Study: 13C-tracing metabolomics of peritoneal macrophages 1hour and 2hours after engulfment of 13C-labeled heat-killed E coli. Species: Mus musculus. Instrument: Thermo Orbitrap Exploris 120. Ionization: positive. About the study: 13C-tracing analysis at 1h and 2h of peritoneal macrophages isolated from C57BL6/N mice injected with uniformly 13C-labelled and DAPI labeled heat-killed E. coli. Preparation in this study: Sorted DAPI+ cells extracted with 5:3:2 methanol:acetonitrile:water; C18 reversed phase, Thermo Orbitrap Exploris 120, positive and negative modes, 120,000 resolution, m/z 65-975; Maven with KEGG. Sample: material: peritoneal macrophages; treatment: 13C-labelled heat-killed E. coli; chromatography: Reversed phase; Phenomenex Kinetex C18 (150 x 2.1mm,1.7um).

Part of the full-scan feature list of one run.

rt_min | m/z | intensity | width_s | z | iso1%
2.21 | 140.082 | 5.7e5 | 4 | - | -
2.21 | 136.087 | 2.4e5 | 3 | - | -
2.21 | 193.122 | 1.8e5 | 2 | - | -
2.21 | 98.072 | 1.6e5 | 3 | - | -
2.21 | 702.544 | 1.5e5 | 26 | - | -
2.21 | 85.040 | 8.6e4 | 4 | - | -
2.21 | 716.523 | 7.9e4 | 17 | - | -
2.21 | 411.758 | 7.9e4 | 8 | - | -
2.21 | 96.056 | 6.8e4 | 2 | - | -
2.21 | 100.040 | 3.9e4 | 3 | - | -
2.21 | 680.481 | 6.8e5 | 12 | 1 | 43
2.21 | 706.539 | 5.2e5 | 21 | - | -
2.21 | 685.436 | 4.9e5 | 19 | 1 | 46
2.21 | 615.455 | 4.1e5 | 4 | 2 | 70
2.21 | 201.185 | 1.4e5 | 2 | - | -
2.21 | 149.060 | 9.9e4 | 1 | - | -
2.21 | 494.324 | 6.6e4 | 4 | - | -
2.21 | 787.071 | 4.7e4 | 6 | - | -
2.21 | 741.559 | 4.0e4 | 6 | - | -
2.22 | 813.685 | 7.3e5 | 26 | 1 | 54
2.22 | 663.454 | 5.5e5 | 14 | 1 | 47
2.22 | 530.288 | 4.5e5 | 2 | 1 | 31
2.22 | 744.591 | 3.2e5 | 40 | - | -
2.22 | 617.933 | 1.7e5 | 4 | 2 | 70
2.22 | 552.270 | 6.8e4 | 1 | - | -
2.22 | 824.653 | 6.1e4 | 22 | - | -
2.22 | 504.426 | 4.7e4 | 2 | - | -
2.22 | 726.463 | 4.4e4 | 3 | - | -
2.22 | 753.563 | 4.6e5 | 22 | 1 | 29
2.22 | 811.669 | 2.6e5 | 24 | - | -
2.22 | 88.290 | 2.0e5 | 20 | - | -
2.22 | 85.399 | 1.5e5 | 20 | - | -
2.22 | 729.563 | 1.1e5 | 26 | - | -
2.22 | 84.064 | 9.0e4 | 8 | - | -
2.22 | 90.067 | 7.4e4 | 20 | - | -
2.22 | 353.299 | 6.8e4 | 2 | - | -
2.22 | 181.108 | 6.6e4 | 16 | - | -
2.22 | 199.169 | 6.6e4 | 6 | - | -
2.22 | 84.510 | 6.5e4 | 24 | - | -
2.22 | 85.511 | 6.3e4 | 18 | - | -
2.22 | 618.936 | 6.2e4 | 4 | - | -
2.22 | 127.106 | 6.0e4 | 8 | - | -
2.22 | 188.093 | 4.7e4 | 2 | - | -
2.22 | 406.840 | 4.7e4 | 3 | - | -
2.23 | 416.373 | 5.1e5 | 3 | 1 | 25
2.23 | 718.539 | 2.9e5 | 24 | - | -
2.23 | 110.522 | 2.2e5 | 4 | - | -
2.23 | 774.542 | 1.6e5 | 28 | - | -
2.23 | 813.619 | 1.0e5 | 19 | - | -
2.23 | 88.402 | 9.2e4 | 19 | - | -
2.23 | 707.170 | 8.0e4 | 3 | 1 | 61
2.23 | 859.603 | 6.8e4 | 32 | - | -
2.23 | 81.619 | 6.5e4 | 24 | - | -
2.23 | 87.401 | 5.7e4 | 32 | - | -
2.23 | 727.545 | 5.4e4 | 22 | - | -
2.23 | 774.637 | 5.1e4 | 16 | - | -
2.23 | 793.545 | 5.1e4 | 4 | - | -
2.23 | 186.185 | 3.9e4 | 1 | - | -
2.23 | 830.570 | 4.2e5 | 14 | 1 | 51
2.23 | 707.542 | 2.2e5 | 18 | - | -
2.23 | 702.214 | 2.2e5 | 3 | 1 | 61
2.23 | 281.295 | 9.4e4 | 6 | - | -
2.23 | 327.271 | 6.7e4 | 18 | - | -
2.23 | 853.556 | 6.3e4 | 14 | - | -
2.23 | 771.072 | 5.8e4 | 11 | - | -
2.23 | 301.075 | 5.1e4 | 4 | - | -
2.23 | 594.947 | 5.1e4 | 2 | - | -
2.23 | 172.956 | 4.4e4 | 3 | - | -
2.23 | 207.174 | 4.4e4 | 9 | - | -
2.24 | 111.092 | 8.5e5 | 3 | - | -
2.24 | 153.114 | 6.8e5 | 4 | - | -
2.24 | 99.092 | 3.2e5 | 2 | - | -
2.24 | 113.108 | 2.8e5 | 5 | - | -
2.24 | 169.145 | 2.6e5 | 3 | - | -
2.24 | 115.050 | 2.2e5 | 4 | - | -
2.24 | 194.140 | 2.1e5 | 3 | - | -
2.24 | 142.098 | 1.7e5 | 2 | - | -
2.24 | 154.134 | 1.5e5 | 2 | - | -
2.24 | 115.087 | 1.4e5 | 5 | - | -
2.24 | 101.108 | 1.4e5 | 4 | - | -
2.24 | 142.134 | 1.0e5 | 6 | - | -
2.24 | 125.071 | 9.3e4 | 5 | - | -
2.24 | 137.082 | 9.0e4 | 3 | - | -
2.24 | 70.065 | 8.7e4 | 4 | - | -
2.24 | 144.113 | 8.4e4 | 4 | - | -
2.24 | 129.122 | 8.1e4 | 3 | - | -
2.24 | 742.575 | 8.0e4 | 15 | - | -
2.24 | 127.087 | 7.7e4 | 8 | - | -
2.24 | 117.066 | 7.2e4 | 5 | - | -
2.24 | 130.134 | 7.0e4 | 6 | - | -
2.24 | 183.160 | 6.6e4 | 4 | - | -
2.24 | 169.108 | 6.4e4 | 13 | - | -
2.24 | 425.756 | 6.3e4 | 8 | - | -
2.24 | 210.171 | 6.3e4 | 5 | - | -
2.24 | 703.544 | 5.9e4 | 9 | - | -
2.24 | 425.268 | 5.8e4 | 4 | - | -
2.24 | 398.363 | 5.6e4 | 4 | - | -
2.24 | 353.294 | 4.9e4 | 4 | - | -
2.24 | 168.113 | 4.8e4 | 3 | - | -
2.24 | 156.113 | 4.8e4 | 4 | - | -
2.24 | 100.087 | 4.5e4 | 2 | - | -
2.24 | 708.512 | 3.9e5 | 19 | 1 | 49
2.24 | 155.129 | 3.4e5 | 4 | - | -
2.24 | 700.572 | 2.5e5 | 5 | - | -
2.24 | 812.672 | 1.7e5 | 17 | - | -
2.24 | 726.539 | 1.4e5 | 19 | - | -
2.24 | 544.340 | 1.1e5 | 4 | - | -
2.24 | 706.583 | 9.0e4 | 19 | - | -
2.24 | 445.120 | 7.4e4 | 6 | - | -
2.24 | 506.288 | 6.9e4 | 2 | - | -
2.24 | 432.764 | 5.5e4 | 4 | - | -
2.24 | 399.358 | 5.2e4 | 2 | - | -
2.24 | 758.064 | 4.2e4 | 3 | - | -
2.24 | 737.580 | 4.0e4 | 3 | - | -
2.24 | 199.180 | 3.9e4 | 6 | - | -
2.25 | 722.555 | 2.0e5 | 6 | 1 | 45
2.25 | 238.217 | 1.6e5 | 2 | - | -
2.25 | 742.538 | 1.0e5 | 13 | - | -
2.25 | 730.539 | 8.6e4 | 9 | - | -
2.25 | 354.285 | 7.4e4 | 6 | - | -
2.25 | 80.504 | 6.4e4 | 14 | - | -
2.25 | 136.022 | 5.0e4 | 10 | - | -
2.25 | 595.920 | 2.4e5 | 4 | 2 | 70
2.25 | 251.128 | 1.3e5 | 3 | - | -
2.25 | 112.520 | 9.4e4 | 2 | - | -
2.25 | 748.622 | 6.3e4 | 17 | - | -
2.25 | 593.442 | 6.2e5 | 4 | 2 | 65
2.25 | 701.576 | 9.0e4 | 6 | - | -
2.25 | 328.321 | 6.4e4 | 3 | - | -
2.25 | 165.077 | 5.2e4 | 8 | - | -
2.26 | 272.222 | 1.0e5 | 2 | - | -
2.26 | 311.164 | 6.7e4 | 2 | - | -
2.26 | 447.347 | 5.6e4 | 11 | - | -
2.26 | 719.542 | 1.3e5 | 23 | - | -
2.26 | 197.154 | 1.1e5 | 2 | - | -
2.26 | 407.183 | 7.7e4 | 2 | - | -
2.26 | 467.102 | 6.3e4 | 6 | - | -
2.26 | 319.224 | 6.3e4 | 11 | - | -
2.26 | 333.146 | 5.4e4 | 2 | - | -
2.26 | 781.594 | 4.0e4 | 5 | - | -
2.26 | 115.964 | 3.9e4 | 4 | - | -
2.27 | 209.154 | 1.6e5 | 1 | - | -
2.27 | 118.528 | 6.0e4 | 11 | - | -
2.27 | 114.017 | 5.4e4 | 5 | - | -
2.27 | 884.576 | 4.8e4 | 4 | - | -
2.27 | 112.112 | 4.2e4 | 2 | - | -
2.27 | 205.017 | 7.1e4 | 21 | - | -
2.27 | 96.068 | 6.7e4 | 8 | - | -
2.27 | 399.348 | 5.9e4 | 18 | - | -
2.28 | 625.335 | 1.6e5 | 5 | 1 | 43
2.28 | 382.316 | 6.6e4 | 2 | - | -
2.28 | 99.014 | 6.3e4 | 8 | - | -
2.28 | 387.272 | 5.9e4 | 2 | - | -
2.28 | 623.319 | 5.4e4 | 3 | - | -
2.28 | 454.293 | 4.4e4 | 2 | - | -
2.28 | 725.532 | 6.6e5 | 16 | - | -
2.28 | 573.907 | 3.0e5 | 4 | 2 | 63
2.28 | 243.136 | 2.2e5 | 1 | - | -
2.28 | 338.290 | 1.4e5 | 1 | - | -
2.28 | 343.246 | 1.2e5 | 1 | - | -
2.28 | 620.380 | 9.1e4 | 5 | 1 | 39
2.28 | 321.263 | 7.9e4 | 1 | - | -
2.28 | 200.201 | 7.2e4 | 1 | - | -
2.28 | 576.385 | 7.1e4 | 2 | - | -
2.28 | 294.264 | 6.4e4 | 2 | - | -
2.28 | 188.093 | 5.2e4 | 2 | - | -
2.28 | 357.301 | 4.4e4 | 1 | - | -
2.28 | 360.363 | 4.3e4 | 4 | - | -
2.29 | 571.429 | 6.5e5 | 4 | 2 | 66
2.29 | 267.172 | 3.8e5 | 2 | 1 | 13
2.29 | 299.219 | 1.4e5 | 2 | - | -
2.29 | 852.552 | 1.1e5 | 14 | - | -
2.29 | 277.237 | 1.0e5 | 2 | - | -
2.29 | 211.169 | 5.0e4 | 3 | - | -
2.29 | 289.154 | 7.7e4 | 1 | - | -
2.29 | 235.169 | 3.4e5 | 2 | - | -
2.29 | 219.195 | 8.6e4 | 2 | - | -
2.29 | 556.457 | 7.3e4 | 2 | - | -
2.29 | 241.177 | 7.1e4 | 2 | - | -
2.29 | 570.355 | 5.9e4 | 3 | - | -
2.29 | 679.474 | 4.9e4 | 4 | - | -
2.29 | 425.356 | 4.1e4 | 7 | - | -
2.30 | 428.374 | 9.2e5 | 3 | 1 | 28
2.30 | 530.324 | 1.2e5 | 3 | 1 | 28
2.30 | 768.492 | 6.0e4 | 19 | - | -
2.30 | 520.340 | 5.9e4 | 5 | - | -
2.30 | 795.515 | 4.2e4 | 3 | - | -
2.30 | 110.522 | 1.7e5 | 2 | - | -
2.30 | 204.138 | 9.7e4 | 1 | - | -
2.30 | 249.185 | 9.6e4 | 2 | - | -
2.30 | 353.299 | 6.3e4 | 5 | - | -
2.31 | 156.077 | 4.1e4 | 2 | - | -
2.31 | 700.453 | 5.2e4 | 6 | - | -
2.31 | 167.118 | 4.6e4 | 19 | - | -
2.32 | 551.894 | 3.3e5 | 4 | 2 | 59
2.32 | 112.520 | 1.2e5 | 6 | - | -
2.32 | 747.513 | 1.1e5 | 19 | - | -
2.32 | 678.471 | 9.4e4 | 6 | - | -
2.32 | 163.075 | 7.1e4 | 1 | - | -
2.32 | 335.219 | 5.3e4 | 3 | - | -
2.32 | 710.518 | 4.9e4 | 21 | - | -
2.32 | 115.964 | 4.3e4 | 2 | - | -
2.32 | 746.601 | 4.3e4 | 5 | - | -
2.32 | 549.416 | 7.2e5 | 4 | 2 | 59
2.32 | 365.136 | 2.2e5 | 2 | 1 | 27
2.32 | 162.104 | 2.0e5 | 2 | - | -
2.32 | 209.154 | 1.2e5 | 2 | - | -
2.32 | 480.309 | 7.0e4 | 3 | - | -
2.32 | 454.389 | 5.2e4 | 2 | - | -
2.32 | 359.371 | 4.7e4 | 4 | - | -
2.33 | 350.303 | 4.2e5 | 3 | 1 | 19
2.33 | 554.371 | 6.7e4 | 3 | 2 | 53
2.33 | 189.113 | 5.5e4 | 4 | - | -
2.33 | 758.064 | 4.7e4 | 2 | - | -
2.33 | 840.549 | 4.6e4 | 3 | - | -
2.33 | 280.097 | 4.5e4 | 5 | - | -
2.33 | 289.237 | 1.7e5 | 1 | - | -
2.33 | 145.122 | 8.4e4 | 1 | - | -
2.33 | 796.524 | 6.3e4 | 23 | - | -
2.33 | 800.557 | 5.8e4 | 26 | - | -
2.33 | 97.515 | 5.3e4 | 12 | - | -
2.33 | 178.134 | 4.1e4 | 2 | - | -
2.33 | 88.510 | 3.9e4 | 5 | - | -
2.34 | 353.353 | 9.6e5 | 6 | 1 | 22
2.34 | 421.233 | 9.1e5 | 2 | 1 | 16
2.34 | 311.219 | 2.0e5 | 1 | - | -
2.34 | 444.309 | 1.9e5 | 2 | - | -
2.34 | 358.368 | 1.8e5 | 5 | - | -
2.34 | 454.293 | 8.9e4 | 3 | - | -
2.34 | 334.295 | 7.7e4 | 1 | - | -
2.34 | 221.154 | 1.4e5 | 2 | - | -
2.34 | 800.080 | 4.8e4 | 6 | - | -
2.34 | 123.079 | 3.1e5 | 2 | - | -
2.34 | 175.098 | 1.0e5 | 8 | - | -
2.34 | 152.082 | 6.5e4 | 11 | - | -
2.35 | 416.374 | 2.2e5 | 4 | 1 | 25
2.35 | 778.575 | 2.1e5 | 28 | - | -
2.35 | 181.145 | 1.5e5 | 7 | - | -
2.35 | 438.355 | 1.4e5 | 4 | 1 | 27
2.35 | 109.076 | 1.3e5 | 2 | - | -
2.35 | 150.103 | 1.2e5 | 2 | - | -
2.35 | 107.061 | 8.6e4 | 8 | - | -
2.35 | 160.074 | 6.1e4 | 20 | - | -
2.35 | 96.056 | 6.1e4 | 6 | - | -
2.35 | 518.890 | 5.8e4 | 2 | - | -
2.35 | 164.118 | 5.4e4 | 9 | - | -
2.35 | 361.235 | 5.3e4 | 2 | - | -
2.35 | 159.969 | 5.3e4 | 18 | - | -
2.35 | 156.150 | 5.2e4 | 5 | - | -
2.35 | 233.151 | 4.6e4 | 2 | - | -
2.35 | 110.071 | 8.9e5 | 2 | - | -
2.35 | 87.092 | 8.9e5 | 1 | - | -
2.35 | 126.103 | 7.9e5 | 2 | - | -
2.35 | 527.403 | 7.8e5 | 3 | 2 | 57
2.35 | 101.071 | 6.4e5 | 2 | - | -
2.35 | 97.076 | 6.2e5 | 2 | - | -
2.35 | 101.035 | 4.4e5 | 2 | - | -
2.35 | 529.881 | 3.7e5 | 3 | 2 | 56
2.35 | 122.071 | 2.8e5 | 2 | - | -
2.35 | 99.092 | 2.2e5 | 2 | - | -
2.35 | 138.103 | 2.2e5 | 1 | - | -
2.35 | 129.066 | 1.2e5 | 3 | - | -
2.35 | 131.082 | 1.1e5 | 3 | - | -
2.35 | 139.098 | 7.2e4 | 4 | - | -
2.35 | 532.358 | 5.9e4 | 4 | - | -
2.35 | 731.492 | 5.8e4 | 21 | - | -
2.35 | 181.988 | 5.7e4 | 53 | - | -
2.35 | 130.098 | 5.3e4 | 1 | - | -
2.35 | 129.122 | 4.9e4 | 6 | - | -
2.35 | 425.356 | 4.4e4 | 6 | - | -
2.36 | 151.098 | 3.1e5 | 4 | - | -
2.36 | 149.082 | 1.9e5 | 7 | - | -
2.36 | 192.124 | 1.6e5 | 3 | - | -
2.36 | 152.118 | 1.6e5 | 4 | - | -
2.36 | 706.497 | 5.7e4 | 15 | - | -
2.36 | 165.077 | 5.6e4 | 1 | - | -
2.36 | 482.288 | 4.7e4 | 2 | - | -
2.36 | 426.218 | 4.3e4 | 4 | - | -
2.36 | 484.385 | 2.3e5 | 2 | 1 | 32
2.36 | 489.340 | 5.9e4 | 1 | - | -
2.36 | 203.086 | 4.0e4 | 3 | - | -
2.37 | 279.159 | 4.7e5 | 2 | 1 | 15
2.37 | 445.314 | 1.6e5 | 2 | - | -
2.37 | 558.319 | 8.7e4 | 2 | - | -
2.37 | 440.358 | 3.3e5 | 2 | 1 | 21
2.37 | 149.023 | 2.0e5 | 2 | - | -
2.37 | 818.568 | 1.8e5 | 35 | 1 | 53
2.37 | 205.086 | 6.3e4 | 2 | - | -
2.37 | 537.536 | 6.2e4 | 10 | - | -
2.37 | 787.071 | 4.4e4 | 3 | - | -
2.37 | 353.294 | 4.2e4 | 2 | - | -
2.38 | 399.395 | 3.4e5 | 8 | 1 | 30
2.38 | 396.332 | 3.2e5 | 2 | 1 | 25
2.38 | 401.287 | 2.6e5 | 2 | 1 | 22
2.38 | 335.279 | 1.5e5 | 2 | - | -
2.38 | 780.590 | 7.1e4 | 39 | 1 | 53
2.38 | 884.576 | 4.7e4 | 4 | - | -
2.38 | 123.964 | 4.4e4 | 10 | - | -
2.38 | 732.555 | 1.0e6 | 32 | 1 | 42
2.38 | 790.573 | 7.7e5 | 37 | 1 | 49
2.38 | 313.235 | 5.9e5 | 2 | 1 | 13
2.38 | 505.390 | 5.8e5 | 3 | 2 | 58
2.38 | 750.543 | 4.8e5 | 19 | 1 | 50
2.38 | 352.306 | 3.6e5 | 2 | 1 | 24
2.38 | 357.261 | 3.3e5 | 2 | 1 | 22
2.38 | 308.280 | 3.1e5 | 2 | 1 | 21
2.38 | 291.253 | 3.0e5 | 2 | 1 | 15
2.38 | 746.510 | 2.4e5 | 19 | - | -
2.38 | 740.644 | 2.2e5 | 23 | 1 | 54
2.38 | 738.637 | 1.5e5 | 21 | - | -
2.38 | 858.599 | 1.2e5 | 34 | - | -
2.38 | 372.347 | 1.1e5 | 5 | - | -
2.38 | 737.634 | 1.1e5 | 20 | - | -
2.38 | 336.311 | 8.3e4 | 1 | - | -
2.38 | 510.345 | 6.8e4 | 4 | - | -
2.38 | 736.630 | 6.5e4 | 23 | - | -
2.38 | 384.329 | 4.7e4 | 57 | - | -
2.38 | 361.366 | 4.5e4 | 3 | - | -
2.38 | 81.395 | 4.1e4 | 22 | - | -
2.38 | 389.727 | 4.1e4 | 2 | - | -
2.38 | 507.867 | 3.7e5 | 3 | 2 | 48
2.38 | 739.640 | 1.9e5 | 19 | - | -
2.38 | 559.518 | 9.2e4 | 10 | - | -
2.38 | 833.651 | 6.9e4 | 42 | - | -
2.38 | 269.209 | 5.7e4 | 2 | - | -
2.38 | 532.412 | 4.5e4 | 7 | - | -
2.38 | 510.392 | 4.2e4 | 16 | - | -
2.39 | 321.167 | 5.1e4 | 1 | - | -
2.39 | 90.733 | 4.5e4 | 27 | - | -
2.39 | 430.914 | 4.4e4 | 1 | - | -
2.39 | 147.984 | 3.9e4 | 8 | - | -
2.40 | 112.520 | 1.1e5 | 4 | - | -
2.40 | 126.103 | 1.0e6 | 2 | - | -
2.40 | 87.092 | 9.6e5 | 2 | - | -
2.40 | 97.076 | 7.6e5 | 2 | - | -
2.40 | 110.071 | 7.2e5 | 2 | - | -
2.40 | 101.071 | 6.9e5 | 2 | - | -
2.40 | 111.092 | 6.8e5 | 2 | - | -
2.40 | 153.114 | 6.5e5 | 2 | - | -
2.40 | 112.087 | 6.5e5 | 2 | - | -
2.40 | 101.035 | 4.3e5 | 2 | - | -
2.40 | 140.082 | 4.1e5 | 2 | - | -
2.40 | 122.071 | 3.7e5 | 3 | - | -
2.40 | 99.092 | 3.3e5 | 2 | - | -
2.40 | 113.108 | 3.1e5 | 3 | - | -
2.40 | 136.087 | 2.6e5 | 2 | - | -
2.40 | 114.103 | 2.2e5 | 3 | - | -
2.40 | 125.107 | 1.6e5 | 3 | - | -
2.40 | 95.061 | 1.4e5 | 2 | - | -
2.40 | 101.108 | 1.3e5 | 2 | - | -
2.40 | 129.066 | 1.2e5 | 2 | - | -
2.40 | 506.393 | 1.0e5 | 3 | - | -
2.40 | 200.093 | 5.8e4 | 8 | - | -
2.40 | 169.108 | 5.7e4 | 2 | - | -
2.40 | 189.113 | 4.5e4 | 2 | - | -
2.40 | 850.555 | 4.5e4 | 6 | - | -
2.41 | 165.113 | 3.4e5 | 2 | - | -
2.41 | 155.129 | 3.2e5 | 2 | - | -
2.41 | 192.124 | 1.8e5 | 2 | - | -
2.41 | 206.140 | 1.2e5 | 2 | - | -
2.41 | 360.363 | 1.2e5 | 4 | - | -
2.41 | 499.449 | 9.9e4 | 8 | - | -
2.41 | 127.087 | 8.8e4 | 2 | - | -
2.41 | 119.082 | 6.9e4 | 3 | - | -
2.41 | 182.140 | 5.7e4 | 6 | - | -
2.41 | 183.124 | 5.5e4 | 1 | - | -
2.41 | 96.056 | 5.4e4 | 4 | - | -
2.41 | 129.102 | 5.0e4 | 4 | - | -
2.41 | 180.149 | 4.9e4 | 2 | - | -
2.41 | 139.123 | 4.8e4 | 4 | - | -
2.41 | 217.120 | 4.8e4 | 5 | - | -
2.41 | 165.077 | 4.6e4 | 1 | - | -
2.41 | 168.113 | 4.2e4 | 2 | - | -
2.41 | 218.140 | 4.0e4 | 4 | - | -
2.41 | 742.651 | 2.4e5 | 25 | - | -
2.41 | 772.526 | 1.2e5 | 19 | - | -
2.41 | 477.467 | 1.0e5 | 9 | 1 | 38
2.41 | 193.145 | 9.4e4 | 3 | - | -
2.41 | 569.491 | 7.7e4 | 11 | 1 | 45
2.41 | 183.160 | 7.6e4 | 7 | - | -
2.41 | 703.544 | 4.8e4 | 4 | - | -
2.42 | 167.129 | 3.6e5 | 2 | - | -
2.42 | 138.103 | 2.7e5 | 3 | - | -
2.42 | 140.118 | 2.5e5 | 2 | - | -
2.42 | 152.118 | 2.1e5 | 2 | - | -
2.42 | 181.145 | 1.6e5 | 2 | - | -
2.42 | 154.134 | 1.6e5 | 3 | - | -
2.42 | 779.578 | 1.3e5 | 26 | - | -
2.42 | 196.156 | 1.1e5 | 3 | - | -
2.42 | 70.065 | 9.6e4 | 2 | - | -
2.42 | 195.160 | 8.0e4 | 3 | - | -
2.42 | 210.171 | 7.8e4 | 3 | - | -
2.42 | 233.151 | 6.8e4 | 3 | - | -
2.42 | 222.171 | 6.5e4 | 15 | - | -
2.42 | 127.123 | 6.1e4 | 2 | - | -
2.42 | 508.304 | 5.7e4 | 2 | - | -
2.42 | 735.627 | 5.1e4 | 17 | - | -
2.42 | 154.117 | 5.1e4 | 2 | - | -
2.42 | 247.167 | 4.8e4 | 1 | - | -
2.42 | 234.171 | 4.6e4 | 2 | - | -
